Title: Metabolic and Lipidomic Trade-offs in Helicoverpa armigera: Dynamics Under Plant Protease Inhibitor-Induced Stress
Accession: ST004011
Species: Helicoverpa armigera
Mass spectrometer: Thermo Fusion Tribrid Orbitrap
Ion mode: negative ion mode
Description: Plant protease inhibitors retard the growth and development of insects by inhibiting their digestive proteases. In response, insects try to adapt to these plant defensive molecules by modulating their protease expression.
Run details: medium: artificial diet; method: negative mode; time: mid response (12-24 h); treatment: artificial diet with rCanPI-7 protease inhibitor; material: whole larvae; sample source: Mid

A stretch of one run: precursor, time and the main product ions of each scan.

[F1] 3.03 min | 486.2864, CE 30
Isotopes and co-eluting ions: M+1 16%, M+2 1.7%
[85.030, 6]  [126.943, 5]  [173.492, 16]  [486.286, 999]

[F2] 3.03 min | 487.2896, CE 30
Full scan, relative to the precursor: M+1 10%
[85.498, 27]  [89.796, 27]  [125.886, 26]  [156.009, 25]  [173.486, 122]  [199.756, 31]  [226.309, 28]  [333.452, 27]  [487.289, 999]

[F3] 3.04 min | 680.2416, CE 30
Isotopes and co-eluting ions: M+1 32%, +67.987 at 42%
[102.016, 83]  [134.954, 78]  [266.141, 89]  [279.233, 999]  [335.229, 101]  [476.278, 607]  [537.591, 99]  [544.267, 186]  [555.133, 108]  [567.579, 89]

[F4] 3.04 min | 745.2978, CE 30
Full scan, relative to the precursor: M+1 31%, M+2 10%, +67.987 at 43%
[77.949, 94]  [84.931, 99]  [112.986, 999]  [141.077, 117]  [148.813, 200]  [148.822, 243]  [148.831, 534]  [148.841, 306]  [148.850, 232]  [148.858, 144]  [148.866, 102]  [148.883, 130]  [172.095, 87]  [307.703, 103]  [555.788, 107]

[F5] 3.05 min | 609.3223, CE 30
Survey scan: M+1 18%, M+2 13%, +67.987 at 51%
[112.986, 999]  [113.989, 54]  [124.131, 34]  [125.097, 33]  [152.814, 35]  [152.995, 54]  [338.777, 38]  [406.387, 35]  [485.283, 63]  [486.286, 152]  [487.933, 37]  [541.398, 37]

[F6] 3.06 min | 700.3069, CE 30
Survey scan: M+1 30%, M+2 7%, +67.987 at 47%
[101.957, 69]  [108.027, 83]  [112.986, 999]  [148.003, 71]  [164.878, 77]  [228.264, 78]  [238.228, 74]  [340.361, 92]  [376.179, 83]  [390.887, 82]  [409.180, 72]  [508.873, 74]  [517.849, 65]  [521.927, 85]  [521.973, 76]  [544.941, 77]  [610.616, 76]

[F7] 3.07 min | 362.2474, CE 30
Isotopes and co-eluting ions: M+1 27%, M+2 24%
[114.192, 147]  [173.484, 999]  [173.494, 264]  [193.475, 147]  [240.429, 162]  [242.039, 148]  [325.271, 182]  [326.672, 177]

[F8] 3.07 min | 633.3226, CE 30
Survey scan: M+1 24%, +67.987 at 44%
[112.986, 999]  [143.986, 158]  [148.819, 296]  [148.831, 717]  [148.849, 328]  [195.197, 190]  [205.207, 167]  [224.844, 159]  [367.356, 161]  [584.344, 186]

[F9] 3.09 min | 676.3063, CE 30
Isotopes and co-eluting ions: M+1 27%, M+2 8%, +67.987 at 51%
[112.986, 999]  [255.233, 44]

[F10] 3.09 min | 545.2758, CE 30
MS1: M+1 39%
[117.992, 38]  [152.996, 71]  [163.077, 999]  [272.751, 43]  [279.234, 308]  [280.237, 699]  [477.282, 112]  [500.018, 40]

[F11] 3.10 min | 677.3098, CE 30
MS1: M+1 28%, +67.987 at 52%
[110.982, 61]  [112.986, 999]  [113.989, 137]  [115.935, 72]  [118.089, 69]  [126.903, 85]  [163.827, 65]  [173.851, 76]  [286.932, 81]  [327.106, 72]  [507.816, 83]  [529.152, 79]

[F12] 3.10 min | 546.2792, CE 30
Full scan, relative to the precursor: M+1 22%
[106.854, 219]  [111.871, 242]  [163.076, 999]  [164.080, 611]  [188.771, 213]  [281.240, 298]  [297.107, 219]  [332.891, 232]  [360.982, 243]  [437.352, 224]  [452.235, 213]  [478.290, 358]  [524.417, 376]  [525.273, 206]
